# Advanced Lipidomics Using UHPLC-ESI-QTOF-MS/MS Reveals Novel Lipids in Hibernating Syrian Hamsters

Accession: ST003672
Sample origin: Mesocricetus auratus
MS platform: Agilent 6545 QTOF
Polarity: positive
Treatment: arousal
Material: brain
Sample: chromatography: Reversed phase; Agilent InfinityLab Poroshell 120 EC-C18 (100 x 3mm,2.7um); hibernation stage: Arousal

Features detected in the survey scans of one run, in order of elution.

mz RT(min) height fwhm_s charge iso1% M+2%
765.577 15.60 7.7e2 326 - - -
867.817 15.60 7.5e2 19 - - -
465.388 15.62 9.8e2 40 - - -
385.178 15.63 1.2e3 344 - - -
450.341 15.65 9.0e2 334 - - -
227.214 15.65 7.1e2 20 - - -
338.255 15.70 7.6e2 151 - - -
449.034 15.73 8.6e2 206 - - -
976.972 15.73 7.9e2 9 1 89 -
157.170 15.80 2.5e3 388 - - -
413.266 15.80 7.9e2 138 - - -
383.028 15.80 7.3e2 65 - - -
318.279 15.83 7.7e2 260 - - -
575.028 15.87 1.0e3 317 - - -
284.331 15.88 4.2e3 435 - - -
268.300 15.88 8.5e2 252 - - -
172.096 15.90 7.9e2 206 - - -
676.985 15.95 8.1e2 305 - - -
947.874 15.97 3.5e3 9 1 69 -
906.848 15.97 1.4e3 9 - - -
973.892 15.97 7.1e2 27 1 84 -
143.125 15.98 1.2e3 312 - - -
112.112 16.00 3.8e3 369 - - -
885.787 16.00 3.3e3 9 1 56 20
131.162 16.00 1.3e3 122 - - -
901.761 16.02 3.2e3 9 1 58 24
351.194 16.05 7.8e2 19 - - -
388.254 16.07 3.1e3 452 - - -
370.991 16.07 9.5e2 318 - - -
133.086 16.10 8.5e2 46 - - -
689.020 16.10 7.9e2 283 - - -
297.986 16.10 7.3e2 65 - - -
103.131 16.12 5.5e3 369 - - -
126.111 16.12 2.9e3 369 - - -
226.991 16.12 1.4e3 119 - - -
388.317 16.12 1.3e3 346 - - -
699.594 16.12 7.4e2 26 - - -
421.004 16.18 2.0e3 332 - - -
395.356 16.18 1.1e3 352 - - -
443.345 16.18 1.0e3 72 - - -
